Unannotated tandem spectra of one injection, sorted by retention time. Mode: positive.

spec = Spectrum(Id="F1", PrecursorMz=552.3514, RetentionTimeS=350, x=np.array([81.071,85.026,121.097,135.116,153.130,154.131,159.109,163.157,169.052,171.146,181.156,182.159,183.158,187.054,199.176,201.006,211.132,218.100,237.117,239.158,260.167,263.035,269.115,283.127,287.109,300.238,347.132,357.193,365.223,385.219,391.175,391.273,409.292,410.301,443.522,488.559]), intensity=np.array([8,8,8,10,23,7,7,7,9,14,13,6,7,15,10,10,46,8,7,33,8,8,10,7,8,6,6,100,8,44,6,7,96,8,9,11]))

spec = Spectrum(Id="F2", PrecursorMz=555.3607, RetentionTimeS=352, x=np.array([153.128,162.057,169.052,182.994,187.060,211.132,212.138,239.168,240.169,244.127,268.175,270.183,288.222,296.201,301.111,301.210,339.169,340.196,340.337,345.234,354.318,357.192,358.192,359.182,365.223,385.221,386.237,409.292,410.296,410.430,411.308,422.723,450.313,460.077,536.388,555.353]), intensity=np.array([2,2,4,3,4,42,3,10,6,2,3,3,4,3,2,3,2,3,4,3,3,42,8,3,2,19,3,53,12,3,3,3,3,3,3,100]))

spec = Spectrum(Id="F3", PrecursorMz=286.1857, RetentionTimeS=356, x=np.array([129.058,130.074,146.061,147.065,148.067,159.068,173.078,174.052,175.062,176.068,183.066,184.069,185.077,186.056,187.058,188.076,189.070,197.076,198.089,199.104,200.069,202.083,203.090,215.089,216.090,230.122,237.116,250.168,263.156,282.183,286.182]), intensity=np.array([5,5,15,29,6,25,5,7,71,13,7,7,8,36,7,21,12,8,14,4,5,15,5,5,6,10,8,5,9,5,100]))

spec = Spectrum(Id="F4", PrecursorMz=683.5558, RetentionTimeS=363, x=np.array([150.942,307.012,353.265,354.267,508.366,679.447,681.402]), intensity=np.array([7,11,100,13,7,6,5]))

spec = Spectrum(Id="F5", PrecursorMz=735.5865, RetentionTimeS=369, x=np.array([159.004,179.143,200.176,219.175,289.017,307.013,309.015,333.994,334.985,364.152,379.285,380.283,380.439,381.282,395.981,534.757,549.882,616.220]), intensity=np.array([10,7,13,7,8,7,9,17,9,10,100,21,5,10,7,7,12,8]))

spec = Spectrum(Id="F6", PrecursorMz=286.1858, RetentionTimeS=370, x=np.array([132.081,146.062,147.072,159.076,161.052,162.049,172.074,175.066,176.064,178.070,184.074,185.078,186.056,187.057,188.071,189.080,196.085,197.050,198.098,200.070,201.092,203.090,210.089,212.130,214.094,235.129,260.157]), intensity=np.array([6,16,9,7,8,8,6,50,10,11,6,6,100,9,24,5,8,8,6,18,9,5,6,8,8,7,5]))

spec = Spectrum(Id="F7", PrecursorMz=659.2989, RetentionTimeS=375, x=np.array([147.115,154.107,288.201,320.698,333.982,375.341,392.146,526.168,582.255,610.001,613.611,657.358]), intensity=np.array([81,83,53,72,53,72,58,83,100,64,78,67]))

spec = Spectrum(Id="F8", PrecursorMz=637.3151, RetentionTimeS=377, x=np.array([105.070,147.123,169.077,181.029,239.061,240.051,240.189,260.166,276.940,295.102,311.294,321.029,323.180,337.020,338.018,343.219,351.182,351.982,359.218,393.084,394.087,424.088,469.117,505.483,525.182,526.189,527.193,581.239,582.243,583.241,617.344]), intensity=np.array([8,17,6,5,7,8,5,4,5,5,6,5,4,68,13,6,5,5,7,39,6,6,8,7,38,9,6,100,27,11,5]))

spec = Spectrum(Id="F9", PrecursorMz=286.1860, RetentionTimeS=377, x=np.array([132.081,146.063,147.068,155.082,159.068,174.050,175.062,176.060,186.055,187.060,188.077,189.080,200.095,201.079,202.083,244.137,273.209,286.183]), intensity=np.array([6,10,8,4,4,8,47,4,54,8,10,6,4,3,7,4,5,100]))

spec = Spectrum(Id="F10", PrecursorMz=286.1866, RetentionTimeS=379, x=np.array([93.053,146.057,147.068,156.083,159.063,159.158,167.068,174.069,175.061,176.071,186.056,187.062,188.069,199.094,200.069,201.078,202.089,228.105,244.176,272.197,273.208,286.183]), intensity=np.array([6,13,6,8,6,7,5,4,53,10,47,7,14,4,12,5,5,4,4,9,5,100]))

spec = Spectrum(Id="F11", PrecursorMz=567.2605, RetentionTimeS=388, x=np.array([81.071,83.081,97.097,107.085,111.079,135.118,149.135,151.146,152.159,163.154,167.171,171.138,177.165,195.175,209.194,247.246,251.037,265.256,266.258,283.269,294.063,295.066,311.295,333.283,368.352,369.358,391.389,394.348,398.279,461.061,523.258,530.501,552.335,561.918,565.429,567.255]), intensity=np.array([8,7,15,15,9,13,8,11,8,11,8,9,13,9,9,25,9,25,8,13,100,13,22,9,25,26,8,8,10,8,8,8,8,12,10,28]))

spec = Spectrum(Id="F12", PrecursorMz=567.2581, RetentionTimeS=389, x=np.array([97.074,107.092,119.085,135.116,150.137,154.131,162.048,167.147,199.175,201.060,209.184,214.183,223.199,241.256,247.239,248.241,265.052,265.254,266.070,266.257,276.166,283.259,284.293,286.169,294.061,295.064,296.065,297.064,311.309,321.096,325.716,353.118,367.149,368.351,454.229,567.251]), intensity=np.array([8,12,8,10,7,6,8,8,8,6,8,6,7,7,19,8,6,36,12,10,8,9,14,9,100,12,10,6,6,7,7,7,6,38,7,65]))

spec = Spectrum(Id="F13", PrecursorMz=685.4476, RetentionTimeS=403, x=np.array([134.088,180.099,227.248,252.036,313.884,368.346,384.133,400.991,495.278,496.258,496.492,523.479,552.325,553.336,609.389,681.562,683.262]), intensity=np.array([54,87,100,85,79,67,82,54,51,49,59,77,92,92,62,41,49]))

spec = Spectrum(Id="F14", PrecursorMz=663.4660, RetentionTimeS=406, x=np.array([216.915,251.039,264.274,275.192,297.240,307.099,308.017,311.292,327.074,333.992,383.138,384.133,407.296,437.207,439.199,440.210,481.230,495.265,496.269,497.282,551.322,552.331,596.286,607.387,608.279,608.395,657.421]), intensity=np.array([7,18,7,7,6,16,7,7,18,9,42,16,5,7,67,16,8,100,36,7,61,41,7,22,5,6,12]))

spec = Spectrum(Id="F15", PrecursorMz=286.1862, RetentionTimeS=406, x=np.array([146.057,147.067,158.056,159.060,172.073,175.061,186.057,187.051,188.071,193.061,200.071,202.081,254.146,269.146]), intensity=np.array([20,14,9,9,10,100,46,10,54,8,9,13,8,13]))

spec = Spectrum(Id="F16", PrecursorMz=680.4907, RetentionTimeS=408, x=np.array([148.121,287.194,383.143,384.140,425.464,439.199,440.205,495.266,495.484,496.267,497.268,550.446,551.328,552.317,553.327,571.856,607.387,608.390,609.440,624.376,663.440,664.443,667.213,678.439,680.496]), intensity=np.array([19,6,23,5,7,53,22,100,9,25,13,8,44,12,13,7,87,44,5,6,10,6,8,7,6]))

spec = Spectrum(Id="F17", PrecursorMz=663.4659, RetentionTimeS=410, x=np.array([97.105,161.116,167.142,251.045,307.104,321.198,327.080,328.070,363.172,382.919,383.140,384.140,439.207,440.200,441.213,444.163,481.187,495.265,495.984,496.268,497.263,528.375,533.088,535.386,551.326,551.948,552.330,553.345,593.859,596.269,607.394,608.389,608.549,609.399,610.406]), intensity=np.array([2,3,3,4,7,4,18,3,7,4,38,7,76,14,3,3,2,100,3,24,7,2,2,3,53,4,20,6,4,4,31,15,3,3,3]))

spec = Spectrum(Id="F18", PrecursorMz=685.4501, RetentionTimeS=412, x=np.array([254.197,333.992,354.281,384.146,392.183,496.258,497.264,497.601,512.397,540.222,553.323,576.010,610.393,666.424,682.680,683.263]), intensity=np.array([64,76,100,79,97,70,55,64,58,64,58,88,58,58,58,73]))

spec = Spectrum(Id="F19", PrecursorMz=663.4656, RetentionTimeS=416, x=np.array([147.111,251.048,289.014,307.110,327.074,328.077,363.167,383.137,384.142,439.201,440.205,441.205,495.262,496.264,497.262,551.324,552.326,553.337,607.384,608.389,609.392,663.464]), intensity=np.array([2,4,3,5,10,3,2,42,9,60,16,2,100,32,7,76,27,4,32,15,4,7]))

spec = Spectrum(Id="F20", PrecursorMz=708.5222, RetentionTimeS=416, x=np.array([127.052,185.103,361.187,368.321,376.315,383.132,424.439,439.201,440.188,480.237,495.263,496.263,497.266,551.323,552.323,553.336,607.391,608.388,663.449,664.454,665.485]), intensity=np.array([11,7,7,6,11,18,6,46,9,7,100,52,8,82,14,6,85,31,40,20,11]))

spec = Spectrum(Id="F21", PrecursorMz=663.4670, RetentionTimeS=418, x=np.array([251.049,307.105,327.077,328.075,383.139,384.144,439.202,440.205,495.263,496.263,497.270,551.326,552.327,553.327,607.387,608.390,609.404]), intensity=np.array([4,3,8,4,41,8,66,16,100,26,5,71,25,4,35,11,3]))

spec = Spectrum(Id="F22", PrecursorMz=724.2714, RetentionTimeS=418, x=np.array([495.262,551.326,552.346,607.396,683.229,684.234,685.227,685.435,686.438,687.438]), intensity=np.array([4,3,2,2,15,3,6,100,28,2]))

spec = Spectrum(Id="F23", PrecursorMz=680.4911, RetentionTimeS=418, x=np.array([120.074,223.059,223.145,274.135,277.289,302.194,307.111,367.172,383.130,384.135,439.199,440.201,441.222,478.186,495.266,496.266,497.273,526.311,551.323,552.331,566.457,607.383,608.397,609.372,643.273,663.451,664.474,665.484]), intensity=np.array([7,5,5,6,5,5,8,5,10,11,59,8,4,4,100,26,5,6,77,22,4,56,24,11,10,17,5,6]))

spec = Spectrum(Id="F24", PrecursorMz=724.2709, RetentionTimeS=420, x=np.array([439.196,495.261,496.271,551.325,552.331,607.396,683.235,684.231,685.232,685.435,686.438]), intensity=np.array([3,9,3,6,2,3,13,5,6,100,37]))

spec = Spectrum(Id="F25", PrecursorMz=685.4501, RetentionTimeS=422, x=np.array([439.209,441.219,495.269,496.270,496.821,528.231,551.319,554.346,609.403,614.022,643.281,644.326,670.414,674.146,683.601,685.441]), intensity=np.array([1,1,1,2,1,1,1,1,1,1,1,1,1,1,1,100]))

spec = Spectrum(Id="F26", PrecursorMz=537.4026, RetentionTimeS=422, x=np.array([229.089,260.167,286.184,537.397]), intensity=np.array([8,10,8,100]))

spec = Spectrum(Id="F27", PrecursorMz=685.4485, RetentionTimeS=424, x=np.array([251.046,384.157,440.201,496.258,497.271,552.332,553.341,609.414,637.956,671.304,678.839,681.781]), intensity=np.array([34,57,78,63,100,69,55,38,35,36,35,34]))

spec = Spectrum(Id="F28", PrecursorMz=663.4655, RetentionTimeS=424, x=np.array([251.047,307.110,327.073,363.176,383.139,384.139,439.202,440.207,495.263,496.265,497.263,551.327,552.328,553.333,607.387,608.392,609.402]), intensity=np.array([2,3,8,3,32,7,54,16,100,27,5,73,23,4,31,10,3]))

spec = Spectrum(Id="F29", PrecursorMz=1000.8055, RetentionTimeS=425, x=np.array([123.111,143.007,300.005,334.162,335.310,340.223,341.281,342.243,383.147,439.204,440.214,495.262,496.264,551.328,551.570,552.327,553.333,580.793,607.391,608.392,609.382,663.452,664.452,665.467,715.848,717.111]), intensity=np.array([3,2,3,3,2,2,3,3,4,14,6,74,20,78,2,23,6,2,59,39,8,100,27,4,3,2]))

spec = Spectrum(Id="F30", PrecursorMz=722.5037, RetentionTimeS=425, x=np.array([173.120,211.143,328.101,369.804,383.136,400.074,433.138,439.201,440.208,495.266,496.279,497.271,551.325,552.328,553.344,578.495,607.396,608.384,609.384,611.149,660.792,663.460,665.470,683.230,685.433,686.156,686.429,687.769,689.375,696.808,703.453,719.503]), intensity=np.array([3,3,4,3,9,5,3,11,5,27,6,3,27,10,7,5,20,5,2,3,6,10,3,5,100,3,16,3,3,3,2,3]))

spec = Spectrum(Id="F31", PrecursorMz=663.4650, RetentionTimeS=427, x=np.array([251.041,327.081,363.160,383.141,384.146,439.206,440.209,441.211,495.266,496.270,497.268,551.328,552.329,553.334,607.391,608.391,609.395]), intensity=np.array([2,10,4,30,3,50,12,5,100,22,4,89,18,5,25,10,3]))

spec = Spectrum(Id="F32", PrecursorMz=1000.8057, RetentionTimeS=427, x=np.array([294.358,439.204,440.210,495.266,496.268,497.266,536.305,551.328,552.328,553.334,607.393,608.390,609.395,610.377,625.351,663.452,664.459,665.465,720.840,886.173]), intensity=np.array([2,9,4,55,21,3,2,77,36,4,100,29,10,2,2,89,35,8,2,3]))

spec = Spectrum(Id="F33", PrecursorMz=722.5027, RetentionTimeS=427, x=np.array([327.076,341.125,383.142,386.249,405.358,425.848,439.198,440.205,459.298,495.262,496.271,497.268,551.329,552.336,607.385,608.387,609.388,649.651,663.435,664.470,665.440,665.621,685.438,686.442,696.963,703.456,719.488]), intensity=np.array([4,3,11,3,3,3,25,5,2,33,10,2,24,3,20,12,3,4,8,5,3,2,100,9,3,2,2]))

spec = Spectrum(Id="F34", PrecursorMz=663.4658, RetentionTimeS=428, x=np.array([147.114,251.048,307.111,308.107,327.079,328.082,363.171,383.141,384.139,439.202,440.204,441.210,495.265,496.266,497.271,551.327,552.326,553.331,607.388,608.396,609.397,663.459]), intensity=np.array([2,3,6,3,8,2,5,32,8,53,13,4,100,27,6,64,24,4,27,6,2,4]))

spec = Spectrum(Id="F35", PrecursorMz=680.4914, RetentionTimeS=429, x=np.array([266.289,290.206,311.304,383.140,384.143,401.146,439.197,440.205,441.219,479.123,495.267,496.268,497.290,550.568,551.326,552.338,553.348,563.384,607.396,608.394,609.397,663.452,664.461,666.458,677.482]), intensity=np.array([10,6,4,23,4,6,59,31,3,4,100,31,8,6,67,14,6,4,54,46,7,34,7,8,5]))

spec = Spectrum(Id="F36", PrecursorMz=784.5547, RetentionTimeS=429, x=np.array([119.099,122.097,123.098,124.089,258.145,383.136,420.263,439.190,440.208,495.266,497.247,512.341,551.370,552.334,607.399,663.446,780.543]), intensity=np.array([3,100,22,20,3,4,5,4,4,5,3,3,3,3,4,3,2]))

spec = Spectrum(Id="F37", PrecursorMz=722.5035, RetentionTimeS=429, x=np.array([251.047,273.113,307.111,383.141,384.163,410.365,429.076,439.202,440.212,495.261,496.266,551.327,552.327,554.689,607.385,608.388,663.450,664.443,665.471,683.414,685.437,686.434,687.434,704.486,722.507]), intensity=np.array([3,4,5,4,2,4,2,21,13,30,15,28,12,2,33,10,8,8,3,2,100,16,5,3,3]))

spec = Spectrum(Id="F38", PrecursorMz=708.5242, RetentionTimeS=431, x=np.array([147.114,225.054,251.040,276.187,326.268,327.074,363.178,375.315,383.143,439.206,440.214,441.241,495.263,496.267,497.299,538.386,551.324,552.332,553.344,554.012,607.391,607.664,608.392,609.385,663.459,664.454,665.472]), intensity=np.array([6,6,6,8,6,8,6,9,11,100,9,6,91,25,10,9,89,13,5,7,79,4,37,21,57,22,12]))

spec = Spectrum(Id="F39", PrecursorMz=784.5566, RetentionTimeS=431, x=np.array([122.097,123.096,124.088,409.744,439.195,440.210,476.572,495.265,552.318,607.395,781.494]), intensity=np.array([100,14,10,6,6,4,6,10,4,4,3]))

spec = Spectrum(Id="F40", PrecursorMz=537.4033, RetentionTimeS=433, x=np.array([124.893,198.188,230.151,286.181,427.415,475.295,535.280,535.406]), intensity=np.array([39,59,38,50,59,48,39,100]))

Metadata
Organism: Pseudomonas aeruginosa
Instrument: microTOF LC
Sample: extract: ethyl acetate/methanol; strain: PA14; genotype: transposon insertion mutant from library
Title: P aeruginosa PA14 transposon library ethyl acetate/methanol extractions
